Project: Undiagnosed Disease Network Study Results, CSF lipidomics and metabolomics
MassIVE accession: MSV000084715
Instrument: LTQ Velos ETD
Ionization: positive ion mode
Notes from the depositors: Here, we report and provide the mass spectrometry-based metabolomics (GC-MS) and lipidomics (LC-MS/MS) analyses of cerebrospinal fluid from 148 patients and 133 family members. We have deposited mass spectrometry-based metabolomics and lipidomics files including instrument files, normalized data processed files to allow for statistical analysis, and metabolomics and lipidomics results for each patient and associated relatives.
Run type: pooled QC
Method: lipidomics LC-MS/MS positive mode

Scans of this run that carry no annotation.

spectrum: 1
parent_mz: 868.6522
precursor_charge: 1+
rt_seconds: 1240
mz_array: [113.0370,146.9817,147.0893,184.0723,398.7301,465.4496,504.3451,526.3268,578.5212,600.5056,625.5135,724.4960,783.5692,790.1304]
intensity_array: [12,100,11,16,13,11,27,21,48,100,18,81,51,11]

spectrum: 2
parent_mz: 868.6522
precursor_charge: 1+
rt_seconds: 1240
mz_array: [504.3976,586.2173,783.4999,808.5537,809.5104,810.5700,832.5593,839.4773,848.5571,850.5120]
intensity_array: [6,2,100,22,9,44,6,2,3,3]

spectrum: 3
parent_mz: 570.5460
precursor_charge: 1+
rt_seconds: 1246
mz_array: [122.9737,134.9851,149.0379,207.1131,225.0856,254.1722,271.2763,272.2142,328.2417,371.1383,496.3843,552.2318,553.3467,554.2429]
intensity_array: [5,11,5,6,44,19,7,100,17,5,13,6,18,12]

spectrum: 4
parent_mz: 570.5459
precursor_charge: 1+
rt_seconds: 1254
mz_array: [134.9872,149.0474,225.1704,254.2394,271.2328,272.2442,273.1653,328.2854,371.1891,496.5634,514.4731,552.3516,553.3481,554.2242]
intensity_array: [9,6,44,22,7,100,5,18,5,16,5,5,15,5]

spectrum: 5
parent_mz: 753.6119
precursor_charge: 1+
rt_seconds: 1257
mz_array: [184.0088,694.4457]
intensity_array: [100,24]

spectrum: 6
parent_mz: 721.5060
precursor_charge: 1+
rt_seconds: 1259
mz_array: [183.9948,184.9938,323.1850,369.1155,537.5910,538.5957,551.5876,552.5125,596.4304,631.3688,661.4907,662.5460,685.5533,704.7854]
intensity_array: [100,12,4,3,34,28,4,4,3,3,96,74,4,3]

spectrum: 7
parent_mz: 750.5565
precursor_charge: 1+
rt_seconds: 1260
mz_array: [364.2912,387.3260,390.2866,496.2744,604.4199,607.5304,609.4797,625.4629,626.4757,663.4120,718.5679,732.4108,733.5045,750.5458]
intensity_array: [12,5,2,10,1,2,2,21,22,25,5,3,2,100]

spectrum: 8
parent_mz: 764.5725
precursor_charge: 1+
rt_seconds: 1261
mz_array: [181.0887,459.2987,477.1651,479.3082,480.2054,501.3862,623.4453,632.3987,663.3995,665.5625,721.4636,728.8858,745.5945,746.6934]
intensity_array: [15,30,16,51,17,14,100,23,18,17,16,24,37,64]

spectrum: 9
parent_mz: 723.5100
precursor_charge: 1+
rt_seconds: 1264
mz_array: [184.0286,437.3552,577.4798,598.8331,599.5519,607.3633,608.4003,625.6360,662.6119,663.3991,664.3947,687.5402,705.5295,706.5104]
intensity_array: [6,4,3,3,23,5,10,3,5,37,100,4,9,5]

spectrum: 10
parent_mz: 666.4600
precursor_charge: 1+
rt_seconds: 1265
mz_array: [385.0502,440.2093,441.2100,442.2126,495.2691,496.2709,497.2722,498.2751,552.3331,553.3361,554.3380,609.3961,610.4000]
intensity_array: [2,4,11,8,4,32,97,99,11,55,100,10,30]

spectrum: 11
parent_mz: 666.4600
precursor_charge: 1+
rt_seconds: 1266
mz_array: [552.3786,553.3386,554.3427,608.5707,609.4406,610.3724]
intensity_array: [2,9,13,3,31,100]

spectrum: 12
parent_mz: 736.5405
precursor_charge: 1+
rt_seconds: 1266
mz_array: [125.0008,183.1520,184.0732,185.0769,186.0774,250.2523,262.2529,280.2629,307.0774,312.3243,394.1170,398.2461,551.3226,607.3901]
intensity_array: [3,3,92,22,15,8,100,9,3,3,3,3,9,6]
